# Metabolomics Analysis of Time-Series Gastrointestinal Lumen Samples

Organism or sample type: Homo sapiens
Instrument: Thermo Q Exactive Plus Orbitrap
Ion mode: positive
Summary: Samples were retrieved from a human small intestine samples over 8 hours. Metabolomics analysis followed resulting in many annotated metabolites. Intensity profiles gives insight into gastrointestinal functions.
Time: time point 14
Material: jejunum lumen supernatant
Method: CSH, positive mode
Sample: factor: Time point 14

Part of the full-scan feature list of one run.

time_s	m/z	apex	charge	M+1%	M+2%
62	198.1968	1.3e5	-	-	-
63	422.3283	3.8e5	1	30	-
63	480.3103	2.8e5	1	32	-
63	372.3121	7.4e5	1	22	-
63	718.3522	2.9e5	-	-	-
63	315.1967	2.9e5	1	23	-
63	131.1628	1.6e5	-	-	-
63	214.1447	3.4e5	-	-	-
63	267.1731	3.2e5	1	13	-
63	358.2964	2.9e5	1	17	-
63	293.1757	1.9e5	-	-	-
63	662.3857	1.6e5	-	-	-
63	238.2539	1.6e5	-	-	-
63	1194.6929	1.5e5	1	68	-
63	698.3681	1.4e5	-	-	-
64	236.1685	3.9e5	-	-	-
64	964.6615	2.6e5	-	-	-
64	388.2132	2.2e5	-	-	-
64	188.0554	1.9e5	-	-	-
64	163.0759	1.7e5	-	-	-
64	386.3280	1.3e5	-	-	-
64	340.2860	1.2e5	-	-	-
64	245.2275	3.9e5	1	25	-
64	517.3391	2.7e5	1	19	-
65	679.3926	7.0e5	1	37	-
65	1379.7603	6.2e5	1	73	30
65	499.3286	4.2e5	1	33	-
65	763.3459	4.2e5	1	49	9
65	769.3627	4.0e5	1	40	-
65	661.3824	4.0e5	-	-	-
65	175.3404	2.4e5	-	-	-
65	174.1016	2.2e5	-	-	-
65	1244.7101	1.7e5	1	67	-
65	560.3816	1.6e5	-	-	-
65	174.1064	1.4e5	-	-	-
65	491.3266	1.3e5	-	-	-
65	717.3483	7.3e5	-	-	-
65	418.3543	5.3e5	1	28	-
65	537.3052	5.3e5	1	39	-
65	542.3239	4.3e5	-	-	-
65	566.3245	3.4e5	1	34	-
65	532.3499	3.3e5	1	29	-
65	785.3278	2.8e5	1	51	-
65	1220.7082	2.0e5	1	75	-
65	175.3452	1.7e5	-	-	-
65	759.3336	1.7e5	1	24	-
65	367.3333	1.5e5	-	-	-
66	395.2784	7.5e5	1	27	-
66	548.3450	2.3e5	1	19	-
66	640.3482	1.4e5	-	-	-
67	142.0043	2.9e5	-	-	-
67	436.3437	2.0e5	-	-	-
67	590.3236	1.7e5	1	41	-
67	196.1598	1.3e5	-	-	-
67	279.2331	2.2e5	-	-	-
67	356.9109	1.3e5	-	-	-
68	335.1267	2.6e5	-	-	-
69	313.1446	7.9e5	1	21	-
69	196.1798	1.7e5	-	-	-
69	300.2910	1.7e5	-	-	-
69	214.0679	1.4e5	-	-	-
69	198.1959	1.3e5	-	-	-
69	504.3080	1.3e5	-	-	-
69	328.2857	7.1e5	1	23	-
69	353.2699	8.7e5	1	21	-
69	699.4281	2.1e5	-	-	-
69	467.2791	1.3e5	-	-	-
69	242.2851	1.2e5	-	-	-
70	724.4504	6.6e5	1	43	13
70	717.3481	3.9e5	1	36	24
70	537.3051	3.3e5	1	34	-
70	485.2893	2.8e5	-	-	-
70	415.3179	2.3e5	1	17	-
70	517.3388	1.9e5	-	-	-
70	546.3484	1.7e5	-	-	-
70	175.3404	1.6e5	-	-	-
70	317.2098	1.3e5	-	-	-
70	125.1078	1.3e5	-	-	-
70	1379.7590	1.3e5	1	79	-
70	174.1016	1.2e5	-	-	-
70	570.3579	3.7e5	1	23	-
70	318.3016	3.4e5	-	-	-
70	532.3497	1.7e5	-	-	-
71	340.2858	6.8e5	1	19	-
71	1220.7090	5.1e5	1	70	26
71	214.0358	4.1e5	-	-	-
71	628.3489	3.0e5	-	-	-
71	130.0860	2.0e5	-	-	-
71	135.1020	6.0e5	-	-	-
71	277.2172	4.2e5	1	22	-
71	130.0828	3.2e5	-	-	-
71	269.2485	2.0e5	-	-	-
72	466.2945	5.7e5	1	24	-
72	558.2974	1.7e5	-	-	-
72	604.2947	1.3e5	-	-	-
72	371.2806	3.3e5	-	-	-
72	214.1095	2.1e5	-	-	-
72	610.3120	1.7e5	-	-	-
73	139.1235	5.2e5	-	-	-
73	538.4599	1.5e5	-	-	-
73	214.1448	3.2e5	-	-	-
73	502.3759	2.0e5	1	29	-
73	442.3543	1.6e5	-	-	-
73	458.3497	1.6e5	-	-	-
73	546.4026	1.6e5	1	44	-
73	141.1392	1.5e5	-	-	-
74	301.1421	4.0e5	1	21	-
74	135.1021	6.3e5	-	-	-
74	214.0328	4.6e5	1	13	-
75	295.2280	8.0e5	1	19	-
75	258.2802	3.3e5	1	16	-
75	247.2278	8.7e5	1	13	-
75	220.9352	3.1e5	-	-	-
75	269.2100	2.4e5	-	-	-
75	291.2540	1.2e5	-	-	-
76	292.2859	4.5e5	1	22	-
76	264.2544	4.0e5	1	21	-
76	570.3580	1.3e5	1	23	-
77	308.2808	1.2e5	-	-	-
77	508.3418	3.6e5	1	25	-
77	672.4193	2.8e5	1	38	-
77	677.3746	1.6e5	-	-	-
77	539.3213	1.4e5	-	-	-
77	568.3399	1.4e5	1	43	-
78	488.2767	5.3e5	1	26	-
78	510.2588	3.7e5	1	23	-
78	196.1620	1.6e5	-	-	-
78	278.1616	1.3e5	-	-	-
78	518.3237	5.0e5	1	26	-
78	298.3479	3.4e5	1	23	-
79	300.2910	2.4e5	1	13	-
79	351.2745	3.0e5	1	10	-
79	282.2805	1.5e5	-	-	-
80	214.0713	2.3e5	-	-	-
80	616.3479	1.6e5	-	-	-
80	343.3333	1.5e5	-	-	-
80	312.2547	1.5e5	-	-	-
81	356.9108	1.9e5	-	-	-
81	317.2101	1.5e5	-	-	-
81	214.0680	1.3e5	-	-	-
81	361.2364	1.2e5	-	-	-
81	444.3337	5.3e5	1	36	-
81	384.3123	4.9e5	1	29	-
81	428.3388	3.1e5	1	24	-
81	488.3603	2.0e5	1	41	-
81	383.2807	1.4e5	-	-	-
82	288.9232	4.6e5	-	-	-
82	226.9522	2.8e5	-	-	-
82	278.8943	2.0e5	-	-	-
84	337.2749	3.8e5	-	-	-
84	499.3281	1.8e5	1	44	-
84	322.2753	1.8e5	-	-	-
84	607.3091	1.7e5	-	-	-
84	332.3325	1.4e5	-	-	-
85	672.4190	6.0e5	1	31	-
85	263.2381	4.0e5	1	22	-
85	555.2953	3.4e5	-	-	-
85	395.2786	2.3e5	-	-	-
85	418.3543	2.3e5	-	-	-
85	205.1960	1.9e5	-	-	-
85	342.3020	1.8e5	-	-	-
85	517.3390	1.7e5	-	-	-
85	245.2274	1.4e5	-	-	-
85	677.3745	6.2e5	1	28	-
85	726.4665	1.5e5	-	-	-
86	357.3011	8.4e5	1	20	-
86	540.3797	3.3e5	1	22	-
86	439.3660	2.9e5	-	-	-
86	339.2909	2.9e5	-	-	-
86	368.2810	2.6e5	-	-	-
86	554.3956	2.4e5	-	-	-
86	412.3077	2.0e5	-	-	-
86	526.3067	1.9e5	-	-	-
86	599.4427	1.7e5	-	-	-
86	602.2761	1.6e5	-	-	-
86	583.3034	1.6e5	-	-	-
86	265.2537	1.6e5	-	-	-
86	681.4090	1.4e5	-	-	-
87	124.3336	8.5e5	-	-	-
87	496.5494	7.5e5	1	27	-
87	124.3366	5.9e5	-	-	-
87	478.3311	4.9e5	-	-	-
87	515.3144	4.5e5	2	64	-
87	580.2940	4.3e5	1	45	-
87	184.0742	3.2e5	-	-	-
87	799.9852	2.7e5	-	-	-
87	1508.9899	2.4e5	-	-	-
87	129.5784	2.4e5	-	-	-
87	762.9835	2.3e5	-	-	-
87	1081.6455	2.2e5	-	-	-
87	129.5813	1.5e5	-	-	-
87	493.3044	1.5e5	-	-	-
87	496.1338	7.0e5	-	-	-
87	765.9915	6.9e5	2	101	-
87	214.1459	4.6e5	-	-	-
87	214.0314	4.6e5	-	-	-
87	1014.1599	3.4e5	-	-	-
87	518.8247	2.4e5	-	-	-
87	576.2823	2.2e5	-	-	-
87	578.2845	1.9e5	-	-	-
88	544.3399	5.6e5	1	42	-
88	1039.6746	3.0e5	-	-	-
88	535.3011	2.5e5	-	-	-
88	716.2688	1.4e5	-	-	-
88	654.2997	1.9e5	-	-	-
89	418.3541	2.3e5	-	-	-
89	476.2766	1.3e5	-	-	-
89	395.2787	2.9e5	-	-	-
89	302.3068	2.3e5	-	-	-
89	214.0712	1.7e5	-	-	-
90	183.1388	2.4e5	-	-	-
90	510.2771	2.3e5	1	37	-
90	180.1026	1.2e5	-	-	-
90	251.2379	1.4e5	-	-	-
91	319.2257	3.3e5	1	10	-
91	355.2857	4.2e5	1	26	-
91	263.2382	2.4e5	-	-	-
91	562.3975	2.1e5	1	45	-
91	196.1599	1.3e5	-	-	-
91	196.1794	1.2e5	-	-	-
92	435.2734	1.4e5	-	-	-
92	515.3208	1.2e5	-	-	-
93	214.0713	2.3e5	-	-	-
94	330.3378	7.8e5	1	18	-
94	352.2470	3.3e5	1	13	-
94	357.3011	2.8e5	1	22	-
94	448.2919	2.9e5	-	-	-
94	403.2340	1.8e5	-	-	-
94	170.1181	1.7e5	-	-	-
95	425.2160	1.4e5	-	-	-
95	198.1775	2.4e5	-	-	-
95	411.3233	1.3e5	-	-	-
96	678.4814	1.3e5	-	-	-
96	121.0651	4.3e5	-	-	-
96	634.4548	3.8e5	1	35	-
96	214.0747	3.5e5	-	-	-
96	612.3267	2.6e5	-	-	-
96	130.5868	2.3e5	-	-	-
96	380.2597	1.6e5	-	-	-
96	130.5898	1.4e5	-	-	-
97	139.1235	5.9e5	-	-	-
97	410.3643	2.9e5	-	-	-
97	574.4337	1.7e5	-	-	-
97	366.3380	1.7e5	-	-	-
97	214.0679	1.4e5	-	-	-
98	183.1022	7.3e5	1	12	-
98	480.3099	7.1e5	1	31	-
98	214.1479	5.1e5	-	-	-
98	396.3487	2.8e5	-	-	-
98	639.4613	2.3e5	-	-	-
98	485.3497	2.0e5	-	-	-
98	412.3432	1.9e5	-	-	-
98	340.2858	1.8e5	-	-	-
98	382.3329	1.8e5	-	-	-
98	125.5915	1.7e5	-	-	-
98	125.5941	1.3e5	-	-	-
98	384.3120	7.8e5	1	24	-
98	391.2259	6.9e5	1	26	-
98	165.0916	6.2e5	-	-	-
98	528.4275	4.9e5	1	37	-
98	758.5781	3.5e5	-	-	-
98	428.3385	3.5e5	-	-	-
98	347.1996	3.1e5	-	-	-
98	507.3312	2.7e5	-	-	-
98	542.4433	2.5e5	-	-	-
98	514.4119	2.4e5	-	-	-
98	437.2226	2.2e5	-	-	-
98	365.2900	2.0e5	-	-	-
98	802.6028	2.0e5	-	-	-
98	261.2224	1.8e5	-	-	-
98	147.0810	1.7e5	-	-	-
99	548.3731	3.0e5	-	-	-
99	735.4999	2.6e5	-	-	-
99	279.2329	1.8e5	-	-	-
99	335.2590	1.8e5	-	-	-
99	505.2103	1.8e5	-	-	-
99	598.3813	1.7e5	-	-	-
99	472.3647	1.6e5	-	-	-
99	532.3389	1.4e5	-	-	-
99	435.2522	1.2e5	-	-	-
99	427.2680	3.3e5	-	-	-
100	229.1444	1.6e5	-	-	-
100	135.1020	6.7e5	-	-	-
100	214.0355	4.4e5	-	-	-
100	526.3160	2.5e5	-	-	-
100	242.1218	2.1e5	-	-	-
100	422.3120	2.0e5	-	-	-
100	214.1002	8.0e5	-	-	-
101	449.3001	6.0e5	1	27	-
101	427.3182	2.6e5	-	-	-
101	172.1338	2.5e5	-	-	-
101	472.3769	2.2e5	-	-	-
101	352.2471	2.1e5	-	-	-
101	417.3699	1.2e5	-	-	-
101	374.3027	1.2e5	-	-	-
102	220.9352	3.1e5	-	-	-
103	356.9106	2.3e5	-	-	-
103	502.3415	3.7e5	-	-	-
103	295.1738	2.5e5	-	-	-
103	392.2294	2.2e5	-	-	-
103	482.3624	1.7e5	1	22	-
103	544.3872	1.2e5	-	-	-
104	214.1502	4.1e5	-	-	-
104	457.2818	1.6e5	1	44	-
104	284.3323	3.4e5	1	24	-
104	261.2225	3.1e5	1	20	-
104	427.2683	2.9e5	1	12	-
104	505.2102	2.4e5	1	27	-
104	422.3127	2.4e5	1	12	-
105	391.2259	7.4e5	-	-	-
105	443.2397	3.1e5	-	-	-
105	758.5774	2.5e5	1	54	-
105	437.2227	2.3e5	1	27	-
105	735.5011	1.6e5	-	-	-
105	573.1981	1.4e5	1	21	-
105	450.3441	1.8e5	-	-	-
105	196.1599	1.3e5	-	-	-
105	356.3535	1.3e5	-	-	-
106	214.1450	4.5e5	-	-	-
107	548.3732	3.1e5	1	32	-
107	441.3212	2.3e5	1	28	-
107	472.3782	1.4e5	-	-	-
107	668.3146	1.2e5	-	-	-
108	600.3271	4.2e5	1	35	-
108	427.3180	2.2e5	1	32	-
108	449.3004	5.3e5	1	28	-
108	127.5867	4.0e5	-	-	-
108	127.5898	2.8e5	-	-	-
108	402.3593	2.4e5	-	-	-
108	548.3142	1.8e5	-	-	-
108	590.2980	1.6e5	-	-	-
108	594.3104	1.4e5	1	22	-
109	346.2730	5.6e5	1	25	-
109	369.3490	4.3e5	1	34	-
109	304.3010	1.5e5	-	-	-
109	214.0713	2.1e5	-	-	-
110	344.3174	1.7e5	-	-	-
110	198.1954	1.2e5	-	-	-
111	135.1021	5.9e5	-	-	-
111	214.1472	5.1e5	-	-	-
111	515.3212	1.3e5	-	-	-
111	500.3965	1.2e5	-	-	-
112	412.3437	7.7e5	-	-	-
112	340.2860	2.3e5	-	-	-
112	422.3129	1.8e5	-	-	-
112	450.3442	1.5e5	-	-	-
112	411.3119	1.3e5	-	-	-
112	472.3650	7.5e5	1	29	-
112	516.3913	2.8e5	1	34	-
112	427.2682	2.6e5	1	12	-
112	368.3175	2.4e5	1	26	-
112	329.2699	2.3e5	-	-	-
112	413.2227	1.4e5	-	-	-
112	367.2260	1.3e5	-	-	-
113	135.1020	6.2e5	-	-	-
113	456.3700	4.5e5	1	27	-
113	536.3816	7.9e5	1	28	-
113	541.3369	7.5e5	1	30	-
113	357.3013	3.0e5	-	-	-
113	413.3471	2.3e5	-	-	-
113	345.2413	2.0e5	-	-	-
113	389.2679	1.7e5	-	-	-
113	644.4969	1.3e5	-	-	-
114	600.4706	1.6e5	-	-	-
114	135.0810	2.5e5	-	-	-
115	556.4439	2.1e5	1	26	-
115	196.1620	1.5e5	-	-	-
115	512.4174	2.4e5	1	35	-
115	187.0582	1.8e5	-	-	-
116	468.3910	2.8e5	1	29	-
116	278.8943	2.2e5	-	-	-
116	346.8822	1.5e5	-	-	-
116	135.1021	5.4e5	-	-	-
117	214.1447	3.1e5	-	-	-
117	424.3649	2.5e5	-	-	-
117	380.3386	1.8e5	-	-	-
117	288.9231	5.4e5	1	5	-
117	342.3379	2.9e5	-	-	-
117	502.3183	1.8e5	1	36	-
118	530.3497	3.5e5	1	42	-
118	214.0361	3.4e5	-	-	-
118	336.3120	1.3e5	-	-	-
118	367.2259	3.2e5	1	25	-
118	198.1968	1.3e5	-	-	-
119	329.2699	4.3e5	1	21	-
119	346.2965	2.5e5	1	23	-
119	481.2102	2.2e5	1	14	-
119	413.2227	2.0e5	-	-	-
119	368.3172	1.9e5	1	15	-
119	549.1979	1.2e5	-	-	-
119	419.2394	1.8e5	-	-	-
119	687.5008	1.8e5	-	-	-
119	439.3044	1.4e5	-	-	-
119	710.5778	1.4e5	-	-	-
119	679.5147	1.3e5	-	-	-
120	462.3810	1.4e5	1	33	-
121	135.1020	6.4e5	-	-	-
121	198.1782	1.8e5	-	-	-
121	425.2677	2.9e5	1	38	-
122	357.3012	1.6e5	-	-	-
